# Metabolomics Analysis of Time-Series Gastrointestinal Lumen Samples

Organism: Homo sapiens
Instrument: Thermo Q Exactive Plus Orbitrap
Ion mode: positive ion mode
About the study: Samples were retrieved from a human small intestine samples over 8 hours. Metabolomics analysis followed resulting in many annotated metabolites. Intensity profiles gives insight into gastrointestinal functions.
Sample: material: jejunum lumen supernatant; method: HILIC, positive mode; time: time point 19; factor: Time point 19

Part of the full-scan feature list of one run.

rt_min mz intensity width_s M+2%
9.07 702.2681 1.0e6 3 -
9.07 91.0392 9.3e5 4 -
9.07 685.2415 9.2e5 3 -
9.07 122.0967 9.0e5 32 -
9.07 204.0873 5.6e5 4 -
9.07 109.0287 5.1e5 4 -
9.07 260.1977 5.0e5 3 -
9.07 365.0960 4.1e5 9 -
9.07 506.2988 3.8e5 4 -
9.07 342.1405 3.5e5 3 -
9.07 667.2311 3.1e5 3 -
9.07 86.0320 2.9e5 3 -
9.07 99.0443 2.5e5 4 -
9.07 542.1436 1.6e5 2 -
9.07 649.2203 1.5e5 2 -
9.07 90.0358 1.4e5 7 -
9.07 288.2038 1.7e6 3 -
9.07 69.0337 2.7e5 2 -
9.07 704.2148 2.4e5 3 -
9.07 115.0393 1.6e5 5 -
9.08 607.3213 2.3e5 3 -
9.08 739.1589 1.6e5 3 -
9.09 139.1234 2.1e6 33 -
9.09 115.1233 9.7e5 9 -
9.09 519.2048 1.5e5 1 -
9.09 162.0766 1.4e5 3 -
9.10 203.1510 4.5e5 7 -
9.10 98.0967 2.0e5 35 -
9.10 729.2045 1.8e5 3 -
9.12 433.0940 3.8e5 6 -
9.13 72.0810 2.0e6 14 -
9.13 356.1937 5.2e5 3 -
9.14 80.0497 1.4e5 20 -
9.15 88.1123 6.5e5 9 -
9.15 146.9808 4.4e5 117 -
9.15 116.1073 1.0e6 9 -
9.15 115.1233 9.0e5 12 -
9.15 177.0874 2.7e5 3 -
9.15 423.0652 1.6e5 7 -
9.16 214.0302 5.6e5 4 -
9.16 214.1127 1.7e5 10 -
9.16 214.0641 1.6e5 5 -
9.17 218.1142 2.5e5 3 -
9.17 60.0447 6.3e5 32 -
9.17 240.0963 1.4e5 3 -
9.18 260.1978 3.1e5 4 -
9.20 72.0810 2.0e6 4 -
9.20 86.0966 1.8e6 3 -
9.20 70.0654 2.2e5 10 -
9.20 89.0793 1.6e5 21 -
9.20 103.1233 8.8e5 4 -
9.21 77.0387 1.7e6 20 -
9.21 88.1123 5.7e5 2 -
9.21 80.9481 1.5e5 9 -
9.22 90.0916 8.4e5 20 -
9.22 90.9769 2.2e5 13 -
9.22 226.9519 1.6e5 8 -
9.22 192.1390 1.5e5 28 -
9.23 86.0967 1.0e6 3 -
9.23 116.1073 8.7e5 2 -
9.23 222.6449 1.5e5 3 -
9.23 114.0917 6.7e5 37 -
9.23 444.2829 4.0e5 3 -
9.23 494.8129 1.7e5 18 -
9.23 214.0677 1.6e5 14 -
9.24 249.1087 2.8e5 3 -
9.25 102.1280 2.0e6 3 -
9.25 122.0968 8.4e5 5 -
9.25 88.1123 6.2e5 3 -
9.25 205.0828 3.1e5 6 -
9.25 207.0981 2.7e5 4 -
9.25 214.1499 5.4e5 2 -
9.25 239.0144 1.4e5 6 -
9.26 163.1333 9.7e5 103 -
9.26 78.0421 1.4e5 4 -
9.27 116.1073 9.8e5 5 -
9.27 535.2888 2.3e5 3 -
9.27 75.1000 1.2e6 2 -
9.28 195.1232 2.4e5 150 -
9.28 74.0942 1.9e5 2 -
9.29 416.2629 2.3e5 4 -
9.29 248.1248 2.3e5 2 -
9.29 227.0646 2.2e5 6 -
9.29 234.1096 1.6e5 3 -
9.29 270.1071 1.6e5 1 -
9.30 72.0811 1.9e6 3 -
9.30 163.0719 1.8e5 3 -
9.30 198.1773 1.7e5 4 -
9.30 185.0540 1.3e5 2 -
9.30 102.1280 2.0e6 13 -
9.30 88.1123 6.2e5 2 -
9.31 90.0916 9.5e5 2 -
9.31 422.2408 1.8e5 2 -
9.31 255.1461 1.4e5 5 -
9.32 214.0367 2.9e5 2 -
9.32 601.2841 1.7e5 2 -
9.32 204.0986 1.7e5 3 -
9.32 175.1446 1.4e5 3 -
9.32 214.1461 6.3e5 12 -
9.32 226.0802 1.6e5 2 -
